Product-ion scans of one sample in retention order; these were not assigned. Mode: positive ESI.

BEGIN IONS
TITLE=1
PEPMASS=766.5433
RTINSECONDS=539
409.259 9
409.758 7
438.282 9
467.309 8
473.974 9
493.323 6
496.333 8
496.832 9
525.351 9
554.878 6
641.437 8
685.440 100
686.443 42
687.447 14
END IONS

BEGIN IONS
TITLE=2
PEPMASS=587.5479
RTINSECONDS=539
104.955 6
148.895 2
172.954 4
175.007 2
176.039 3
186.968 3
519.255 16
520.259 5
565.923 2
584.523 3
585.448 3
585.537 7
587.546 100
END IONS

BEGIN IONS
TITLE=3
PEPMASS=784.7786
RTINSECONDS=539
409.262 3
767.531 29
767.781 46
768.031 43
768.283 26
768.532 14
768.780 7
781.538 5
781.784 7
782.040 61
782.291 100
782.543 87
782.791 65
783.044 42
END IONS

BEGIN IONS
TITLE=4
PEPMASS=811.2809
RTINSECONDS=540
767.527 62
767.781 100
768.031 92
768.280 62
768.535 32
768.784 14
793.297 11
793.547 10
797.063 7
807.555 9
807.804 13
808.057 20
808.311 9
808.564 13
END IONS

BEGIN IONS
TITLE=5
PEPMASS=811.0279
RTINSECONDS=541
767.532 60
767.780 100
768.030 87
768.280 60
768.530 40
768.786 11
769.030 7
793.299 7
793.547 7
807.561 7
807.806 13
808.060 15
808.308 7
808.560 8
END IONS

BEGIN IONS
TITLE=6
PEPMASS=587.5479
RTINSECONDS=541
104.955 5
166.977 2
172.952 3
176.038 3
176.985 2
186.969 4
196.969 2
519.256 22
520.255 6
521.262 2
584.509 3
585.533 11
587.547 100
END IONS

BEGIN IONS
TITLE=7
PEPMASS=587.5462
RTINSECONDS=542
90.938 2
104.955 6
172.952 3
176.042 2
186.969 5
187.971 2
254.965 2
437.189 3
519.254 26
520.259 11
565.909 3
584.513 3
585.522 9
587.546 100
END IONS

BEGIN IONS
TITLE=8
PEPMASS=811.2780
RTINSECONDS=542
767.532 68
767.777 100
768.029 93
768.282 71
768.530 34
768.790 13
793.042 9
793.297 11
793.546 10
807.557 9
807.802 12
808.055 21
808.309 11
808.559 9
END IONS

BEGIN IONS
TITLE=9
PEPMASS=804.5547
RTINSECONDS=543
186.970 15
254.964 11
767.521 60
767.779 87
768.029 100
768.278 58
768.528 25
768.786 15
782.034 23
782.290 58
782.543 42
782.794 28
783.040 11
804.550 63
END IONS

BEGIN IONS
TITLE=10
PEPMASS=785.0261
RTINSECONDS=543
767.527 31
767.778 49
768.028 38
768.282 27
768.531 14
768.786 8
769.033 4
781.787 3
782.038 58
782.290 96
782.540 100
782.791 67
783.043 25
783.293 14
END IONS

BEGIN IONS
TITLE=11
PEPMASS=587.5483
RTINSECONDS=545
104.955 7
176.044 2
184.863 2
186.970 4
209.920 2
254.962 2
519.256 24
520.263 10
524.905 2
585.536 10
587.549 100
END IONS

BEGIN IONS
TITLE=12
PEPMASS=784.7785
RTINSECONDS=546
767.532 30
767.782 57
768.032 50
768.281 25
768.535 15
768.787 10
769.032 4
781.535 4
781.787 4
782.041 59
782.292 100
782.542 93
782.794 67
783.043 34
END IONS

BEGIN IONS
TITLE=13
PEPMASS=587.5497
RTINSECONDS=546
90.937 2
104.955 10
132.953 2
158.939 2
172.951 2
176.038 2
186.970 5
209.918 2
268.983 3
519.257 31
520.259 9
585.531 24
587.549 100
END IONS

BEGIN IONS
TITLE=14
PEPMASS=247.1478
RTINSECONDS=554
83.023 3
107.023 7
124.053 100
125.054 3
148.057 28
165.085 10
184.863 5
189.088 2
END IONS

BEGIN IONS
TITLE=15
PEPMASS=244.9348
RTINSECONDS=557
80.906 20
82.904 3
83.018 3
104.956 9
107.023 8
124.053 100
125.056 5
148.056 19
165.086 5
184.863 11
END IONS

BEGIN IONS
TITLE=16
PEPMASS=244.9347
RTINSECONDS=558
65.988 3
80.907 21
82.904 5
83.020 4
104.955 10
107.024 13
124.054 100
148.057 30
165.086 6
184.861 4
END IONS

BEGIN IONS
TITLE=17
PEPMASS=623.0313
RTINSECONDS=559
184.861 10
214.945 9
228.964 12
331.943 11
393.961 27
413.968 19
415.966 15
455.981 19
475.990 17
477.985 42
540.003 100
541.008 13
558.013 39
623.032 100
END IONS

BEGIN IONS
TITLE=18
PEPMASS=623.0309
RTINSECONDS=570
228.962 32
289.927 11
331.941 16
351.949 9
393.962 26
413.968 20
415.966 14
455.983 24
475.988 27
477.985 38
540.004 100
541.005 12
558.014 35
623.031 100
END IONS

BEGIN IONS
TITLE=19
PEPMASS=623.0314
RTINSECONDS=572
289.927 7
331.942 12
351.948 9
393.962 23
413.967 14
415.964 15
455.981 19
457.976 8
475.988 22
477.983 43
540.003 100
541.009 9
558.014 37
623.031 98
END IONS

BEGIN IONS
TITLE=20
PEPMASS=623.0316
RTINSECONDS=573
289.927 8
331.942 14
351.948 11
393.962 25
413.968 15
415.962 13
455.981 22
457.978 7
475.989 22
477.984 39
540.003 100
541.007 14
558.015 33
623.031 88
END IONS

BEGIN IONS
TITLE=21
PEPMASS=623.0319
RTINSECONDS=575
289.929 8
331.941 11
351.949 10
353.944 6
393.962 23
413.968 17
415.964 15
455.982 21
475.988 24
477.984 40
540.003 100
541.004 10
558.015 36
623.032 93
END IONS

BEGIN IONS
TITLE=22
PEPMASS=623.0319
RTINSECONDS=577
289.927 6
331.941 11
351.950 8
393.962 21
413.970 14
415.964 12
455.981 18
457.977 7
475.988 23
477.984 38
540.004 98
541.005 11
558.015 35
623.032 100
END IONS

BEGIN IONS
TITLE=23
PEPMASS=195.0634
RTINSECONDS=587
70.914 25
72.894 47
90.908 14
110.035 12
111.948 13
114.913 16
123.009 9
132.926 100
138.035 51
142.923 29
150.939 94
155.944 13
168.952 11
195.063 11
END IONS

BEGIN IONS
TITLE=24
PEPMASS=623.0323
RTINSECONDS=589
289.927 8
331.941 14
351.949 10
393.962 24
413.970 15
415.965 15
455.981 25
457.977 7
475.989 24
477.984 43
540.004 100
541.005 9
558.015 33
623.032 90
END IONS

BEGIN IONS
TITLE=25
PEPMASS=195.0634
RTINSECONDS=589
70.914 21
72.894 36
90.908 11
110.035 20
111.948 10
114.913 13
123.009 10
132.926 100
138.034 59
142.923 21
150.939 84
155.945 12
168.952 11
195.062 17
END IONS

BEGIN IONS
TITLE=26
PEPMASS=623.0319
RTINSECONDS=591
289.927 10
331.942 18
351.949 11
393.961 28
413.969 19
415.964 16
455.982 24
457.979 8
475.989 27
477.984 42
540.004 100
541.005 11
558.015 35
623.032 96
END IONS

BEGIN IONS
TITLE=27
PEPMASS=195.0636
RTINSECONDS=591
70.914 19
72.894 39
90.908 15
110.036 19
111.949 13
114.912 11
123.008 11
130.931 11
132.926 95
138.034 74
142.922 32
150.939 100
168.952 10
195.064 22
END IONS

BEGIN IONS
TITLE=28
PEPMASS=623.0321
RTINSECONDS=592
289.928 8
331.941 14
351.949 10
393.962 25
413.970 16
415.965 15
455.982 19
457.977 7
475.988 25
477.984 38
540.003 100
541.006 9
558.015 32
623.031 84
END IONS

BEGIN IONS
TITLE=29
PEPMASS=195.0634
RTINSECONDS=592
70.914 16
72.894 33
90.908 12
110.035 31
114.912 14
123.008 14
130.930 10
132.926 100
138.035 87
142.923 23
150.939 77
155.946 11
168.952 10
195.063 15
END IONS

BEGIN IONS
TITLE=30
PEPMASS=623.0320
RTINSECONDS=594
289.927 9
331.941 14
351.949 10
393.962 27
413.969 15
415.964 15
455.982 22
457.978 7
475.989 25
477.985 40
540.003 100
541.006 10
558.015 36
623.031 88
END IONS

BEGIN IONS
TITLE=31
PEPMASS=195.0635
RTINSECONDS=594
70.913 18
72.894 33
90.909 11
110.035 22
111.949 9
114.912 11
123.009 16
132.926 100
138.034 82
142.923 25
150.939 85
155.945 15
168.951 10
195.062 26
END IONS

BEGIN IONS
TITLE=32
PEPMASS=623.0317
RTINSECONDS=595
289.928 9
331.941 14
351.950 11
393.962 25
413.970 16
415.964 14
455.981 21
457.978 7
475.990 24
477.984 42
540.003 100
541.006 11
558.014 35
623.032 88
END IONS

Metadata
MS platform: impact HD
Sample: run type: blank
Title: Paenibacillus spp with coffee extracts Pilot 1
